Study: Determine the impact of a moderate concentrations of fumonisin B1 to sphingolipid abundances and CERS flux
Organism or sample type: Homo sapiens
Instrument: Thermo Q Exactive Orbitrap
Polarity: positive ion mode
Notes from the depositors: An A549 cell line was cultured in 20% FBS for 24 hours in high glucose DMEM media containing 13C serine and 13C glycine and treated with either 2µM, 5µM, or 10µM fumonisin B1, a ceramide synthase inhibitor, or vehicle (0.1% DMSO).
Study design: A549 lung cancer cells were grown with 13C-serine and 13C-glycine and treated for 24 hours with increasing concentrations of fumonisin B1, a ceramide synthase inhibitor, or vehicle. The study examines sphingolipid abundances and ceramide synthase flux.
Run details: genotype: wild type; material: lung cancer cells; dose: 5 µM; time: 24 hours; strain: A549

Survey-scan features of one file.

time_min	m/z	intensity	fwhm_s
6.74	410.348	7.0e5	5
6.74	313.159	2.5e5	5
6.75	494.325	4.4e5	9
6.75	487.356	3.6e5	5
6.75	546.401	1.9e5	7
6.75	351.326	1.6e5	6
6.76	403.233	7.2e5	5
6.77	304.248	4.1e5	7
6.77	411.347	2.8e5	9
6.77	488.326	1.7e5	6
6.77	444.299	1.7e5	5
6.77	355.285	1.7e5	15
6.78	287.222	4.3e5	6
6.79	297.164	8.4e5	6
6.79	459.266	2.5e5	5
6.79	332.201	1.8e5	6
6.79	337.156	1.5e5	5
6.81	414.358	4.8e5	12
6.81	397.332	3.8e5	13
6.81	310.238	1.9e5	5
6.83	366.322	6.1e5	5
6.83	644.495	3.5e5	5
6.83	445.309	2.2e5	5
6.83	349.295	2.1e5	5
6.83	400.342	1.5e5	7
6.83	267.175	1.5e5	5
6.83	301.216	2.7e5	7
6.83	517.330	2.1e5	5
6.83	452.278	1.6e5	7
6.83	502.374	1.5e5	10
6.84	363.197	6.9e5	7
6.84	385.179	3.2e5	7
6.86	269.190	1.5e5	12
6.88	299.201	8.4e5	6
6.88	600.469	4.3e5	5
6.88	316.227	2.5e5	6
6.90	309.279	2.9e5	6
6.90	348.275	2.3e5	5
6.90	416.337	1.7e5	13
6.91	322.295	4.4e5	5
6.91	305.269	3.2e5	5
6.91	544.340	3.2e5	5
6.91	316.285	3.1e5	6
6.91	482.325	1.5e5	5
6.92	509.338	6.1e5	5
6.92	486.350	1.7e5	5
6.93	311.180	6.6e5	5
6.93	365.266	2.8e5	5
6.93	504.335	1.7e5	5
6.94	343.284	2.1e5	6
6.94	265.253	1.7e5	5
6.95	283.263	6.2e5	6
6.95	556.443	4.8e5	6
6.95	332.321	1.8e5	7
6.97	592.351	1.1e6	5
6.97	574.340	6.6e5	5
6.97	614.333	3.3e5	6
6.97	609.378	2.2e5	5
6.97	379.321	1.6e5	6
6.98	526.293	3.3e5	5
6.99	311.294	1.8e6	5
6.99	289.323	1.4e6	6
6.99	539.312	3.9e5	5
6.99	524.275	2.6e5	6
6.99	746.563	1.9e5	6
7.00	261.243	4.2e5	6
7.00	328.321	3.8e5	5
7.00	306.328	3.4e5	6
7.00	467.291	2.0e5	6
7.01	512.416	6.1e5	5
7.01	329.316	5.2e5	7
7.01	282.279	1.8e5	6
7.01	278.269	1.4e5	5
7.02	300.290	4.7e5	6
7.04	568.340	3.0e5	5
7.04	702.537	2.7e5	6
7.05	544.341	7.1e5	5
7.05	520.340	1.9e5	6
7.07	315.174	1.1e6	5
7.07	348.275	4.9e5	6
7.08	311.180	7.0e5	6
7.08	548.299	1.6e5	5
7.09	526.317	6.3e5	5
7.09	521.362	2.4e5	5
7.09	284.331	1.8e5	12
7.10	468.390	7.5e5	5
7.10	486.324	7.3e5	5
7.10	332.321	2.3e5	5
7.10	313.274	2.0e5	8
7.11	658.511	3.8e5	6
7.11	526.294	6.8e5	6
7.11	400.342	1.9e5	6
7.14	524.276	5.1e5	6
7.14	269.248	4.1e5	18
7.14	402.358	2.6e5	10
7.14	379.321	1.9e5	7
7.14	530.288	1.7e5	5
7.15	496.340	1.3e6	5
7.15	393.181	1.9e5	6
7.16	285.242	2.6e5	21
7.17	424.364	1.1e6	5
7.17	330.246	6.6e5	6
7.17	614.484	5.0e5	6
7.17	331.331	4.0e5	7
7.17	463.131	3.5e5	5
7.17	258.279	3.1e5	7
7.17	480.158	2.9e5	5
7.17	308.343	1.9e5	6
7.18	304.312	1.2e6	6
7.18	302.306	3.4e5	7
7.18	303.309	2.1e5	6
7.19	326.294	2.1e5	6
7.20	228.232	2.5e5	8
7.21	390.170	4.9e5	5
7.21	372.160	1.9e5	5
7.24	570.458	6.5e5	5
7.24	399.358	2.3e5	5
7.25	380.337	1.4e6	5
7.25	381.337	7.1e5	6
7.25	363.311	4.5e5	5
7.25	398.363	3.9e5	7
7.25	385.293	2.0e5	5
7.26	351.172	1.6e5	5
7.28	570.356	2.6e5	6
7.30	360.362	3.2e5	6
7.30	416.337	2.3e5	7
7.31	526.432	6.3e5	5
7.31	297.164	1.5e5	5
7.32	320.171	1.7e6	276
7.32	518.322	1.2e6	5
7.32	353.130	1.2e6	5
7.32	646.368	4.3e5	4
7.32	651.324	4.0e5	4
7.32	289.274	2.1e5	21
7.33	601.335	1.8e5	5
7.34	360.232	2.4e5	6
7.35	319.284	1.2e6	5
7.35	346.274	3.4e5	5
7.35	341.266	3.3e5	5
7.35	400.342	1.9e5	6
7.35	528.309	1.9e5	6
7.35	327.326	1.7e5	5
7.35	333.300	1.5e5	49
7.36	529.324	2.9e5	5
7.36	383.316	1.7e5	9
7.36	526.314	1.6e5	5
7.36	306.300	1.5e5	21
7.37	522.356	1.2e6	5
7.37	383.352	7.0e5	6
7.37	400.379	2.4e5	6
7.37	346.180	2.3e5	5
7.37	546.356	1.9e5	6
7.38	405.334	3.5e5	6
7.38	365.342	3.2e5	6
7.38	397.368	1.8e5	6
7.38	242.284	1.8e5	7
7.39	482.406	5.2e5	6
7.40	454.293	4.5e5	5
7.41	336.326	3.4e5	5
7.41	321.206	1.8e5	5
7.45	480.309	7.4e5	5
7.45	350.327	1.9e5	41
7.45	504.309	2.6e5	6
7.46	292.285	1.3e6	5
7.46	297.240	6.1e5	5
7.48	438.379	3.5e5	7
7.48	289.253	1.6e5	5
7.49	492.324	1.7e6	5
7.49	475.298	8.0e5	5
7.49	283.263	3.5e5	16
7.49	497.280	2.2e5	5
7.52	329.190	2.7e5	5
7.52	352.321	2.2e5	6
7.53	544.338	5.2e5	5
7.53	299.258	2.4e5	21
7.54	253.214	3.5e5	5
7.55	515.388	6.2e5	5
7.56	379.238	1.2e6	5
7.56	250.086	3.3e5	5
7.56	362.212	1.5e5	5
7.57	303.232	1.5e5	7
7.58	255.232	4.1e5	6
7.58	453.394	2.2e5	8
7.59	394.353	2.1e5	13
7.61	269.190	1.7e5	8
7.62	480.309	1.2e6	6
7.62	504.309	2.0e5	5
7.62	502.291	1.9e5	5
7.64	420.332	1.1e6	5
7.64	473.341	4.6e5	5
7.65	425.288	1.5e5	5
7.65	672.526	1.4e5	5
7.68	269.248	6.4e5	5
7.68	456.405	3.5e5	7
7.68	439.378	1.8e5	8
7.69	502.317	4.1e5	5
7.69	325.159	1.6e5	5
7.71	620.382	4.7e5	5
7.71	602.372	2.7e5	5
7.72	378.207	5.7e5	5
